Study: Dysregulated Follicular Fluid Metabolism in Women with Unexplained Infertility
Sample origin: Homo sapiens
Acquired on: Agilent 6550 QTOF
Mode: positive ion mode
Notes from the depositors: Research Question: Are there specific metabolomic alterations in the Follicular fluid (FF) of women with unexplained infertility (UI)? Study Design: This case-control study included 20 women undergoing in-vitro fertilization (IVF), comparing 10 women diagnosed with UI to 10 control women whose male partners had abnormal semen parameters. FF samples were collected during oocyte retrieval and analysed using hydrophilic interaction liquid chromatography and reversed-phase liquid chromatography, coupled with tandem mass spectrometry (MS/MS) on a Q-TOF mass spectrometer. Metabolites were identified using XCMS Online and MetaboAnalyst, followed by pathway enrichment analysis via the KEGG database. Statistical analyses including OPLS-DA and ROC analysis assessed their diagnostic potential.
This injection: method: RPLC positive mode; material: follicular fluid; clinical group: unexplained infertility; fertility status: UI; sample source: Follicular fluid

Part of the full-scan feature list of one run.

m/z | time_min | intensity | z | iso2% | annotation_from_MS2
279.1570 | 10.00 | 4.5e4 | 1 | - |
654.3274 | 10.00 | 4.3e4 | 1 | - |
581.2386 | 10.00 | 3.9e4 | 1 | - |
696.3719 | 10.00 | 3.1e4 | 1 | - |
759.4417 | 10.00 | 2.6e4 | - | - |
974.6340 | 10.04 | 8.4e4 | 1 | 17 |
776.4678 | 10.04 | 3.1e4 | 1 | 16 |
425.3739 | 10.04 | 2.3e4 | 1 | - |
297.2766 | 10.04 | 2.3e4 | - | - |
361.3133 | 10.04 | 2.2e4 | 1 | - |
338.3403 | 10.11 | 2.0e6 | 1 | - |
340.3533 | 10.11 | 1.1e5 | 1 | - |
321.3130 | 10.11 | 8.7e4 | 1 | - |
360.3206 | 10.11 | 4.8e4 | - | - |
820.4939 | 10.11 | 4.8e4 | 1 | 15 |
675.6713 | 10.11 | 4.6e4 | 1 | - |
575.4842 | 10.11 | 4.3e4 | 1 | - |
405.3694 | 10.11 | 3.4e4 | 1 | - |
803.4676 | 10.11 | 3.1e4 | - | - |
383.3971 | 10.15 | 7.4e4 | 1 | - |
530.4340 | 10.15 | 6.9e4 | 1 | 14 |
864.5202 | 10.15 | 6.4e4 | 1 | 15 |
552.4001 | 10.15 | 3.6e4 | 1 | - |
367.3333 | 10.15 | 3.5e4 | 1 | - |
354.3703 | 10.15 | 3.4e4 | - | - |
475.2944 | 10.15 | 3.3e4 | 1 | - |
847.4936 | 10.15 | 3.2e4 | - | - |
468.4371 | 10.15 | 2.8e4 | 1 | - |
473.3148 | 10.15 | 1.9e4 | - | - |
421.3158 | 10.20 | 9.2e5 | 1 | 4 |
908.5461 | 10.20 | 7.5e4 | 1 | 16 |
520.3501 | 10.20 | 5.3e4 | 1 | - |
393.2848 | 10.20 | 4.7e4 | 1 | - |
891.5197 | 10.20 | 3.1e4 | - | - |
407.2992 | 10.20 | 2.2e4 | 1 | - |
464.3711 | 10.26 | 1.2e5 | 1 | 6 |
419.3136 | 10.26 | 9.8e4 | 1 | - |
952.5720 | 10.26 | 6.6e4 | 1 | 18 |
398.2386 | 10.26 | 6.4e4 | 1 | - |
996.5982 | 10.26 | 5.1e4 | 1 | 22 |
568.4545 | 10.26 | 4.6e4 | 1 | - |
935.5451 | 10.26 | 2.4e4 | - | - |
441.2964 | 10.26 | 2.4e4 | 1 | - |
433.3623 | 10.26 | 1.9e4 | 1 | - |
376.2577 | 10.31 | 2.8e6 | 1 | 3 | C21H34N3O3+
383.3282 | 10.31 | 8.9e4 | 1 | - |
105.0691 | 10.31 | 6.6e4 | 1 | - |
568.4874 | 10.31 | 5.4e4 | 1 | - |
558.4600 | 10.31 | 5.0e4 | - | - |
435.3793 | 10.31 | 3.6e4 | - | - |
372.2406 | 10.31 | 3.1e4 | 1 | - |
603.5193 | 10.31 | 2.8e4 | - | - |
636.5150 | 10.31 | 2.8e4 | 1 | - |
751.5065 | 10.31 | 2.4e4 | 1 | - |
592.4846 | 10.31 | 2.2e4 | - | - |
337.3078 | 10.31 | 2.1e4 | - | - |
566.4708 | 10.31 | 1.8e4 | - | - |
640.5471 | 10.36 | 2.4e5 | 1 | - |
638.5311 | 10.36 | 9.3e4 | 1 | - |
516.4231 | 10.36 | 8.3e4 | 1 | 9 |
299.1371 | 10.36 | 6.7e4 | 1 | - |
585.2663 | 10.36 | 6.4e4 | 1 | - |
619.4893 | 10.36 | 6.2e4 | - | - |
617.4714 | 10.36 | 5.2e4 | - | - |
480.4366 | 10.36 | 3.0e4 | 1 | - |
417.3688 | 10.36 | 2.7e4 | 1 | - |
594.5006 | 10.36 | 2.7e4 | - | - |
488.3909 | 10.36 | 2.5e4 | 1 | - |
505.4187 | 10.36 | 2.5e4 | 1 | - |
612.5145 | 10.36 | 2.4e4 | 1 | - |
366.3700 | 10.36 | 2.2e4 | 1 | - |
337.3430 | 10.36 | 2.1e4 | - | - |
615.4551 | 10.36 | 2.1e4 | - | - |
642.5626 | 10.42 | 2.6e5 | 1 | 9 |
620.5204 | 10.42 | 1.6e5 | 1 | - |
327.2507 | 10.42 | 6.7e4 | 1 | - |
575.4649 | 10.42 | 5.7e4 | - | - |
614.5297 | 10.42 | 4.7e4 | 1 | - |
790.5195 | 10.42 | 4.6e4 | 1 | - |
281.2452 | 10.42 | 4.5e4 | 1 | - |
557.4526 | 10.42 | 4.4e4 | - | - |
618.4976 | 10.42 | 3.2e4 | - | - |
573.4475 | 10.42 | 2.3e4 | - | - |
449.3518 | 10.42 | 2.1e4 | - | - |
277.2143 | 10.42 | 2.0e4 | - | - |
595.4929 | 10.42 | 2.0e4 | - | - |
482.4519 | 10.42 | 2.0e4 | - | - |
369.3497 | 10.47 | 4.4e5 | 1 | 3 | C27H45+
622.5362 | 10.47 | 1.7e5 | 1 | - |
279.2302 | 10.47 | 1.1e5 | 1 | - |
596.5200 | 10.47 | 8.6e4 | 1 | - |
385.3437 | 10.47 | 8.2e4 | 1 | - |
559.4676 | 10.47 | 8.0e4 | 1 | - |
577.4772 | 10.47 | 7.7e4 | 1 | - |
471.1017 | 10.47 | 6.3e4 | - | - |
472.1082 | 10.47 | 4.9e4 | - | - |
602.5263 | 10.47 | 4.5e4 | - | - |
533.4516 | 10.47 | 4.3e4 | 1 | 20 |
473.1014 | 10.47 | 3.9e4 | - | - |
670.5559 | 10.47 | 3.2e4 | 1 | - |
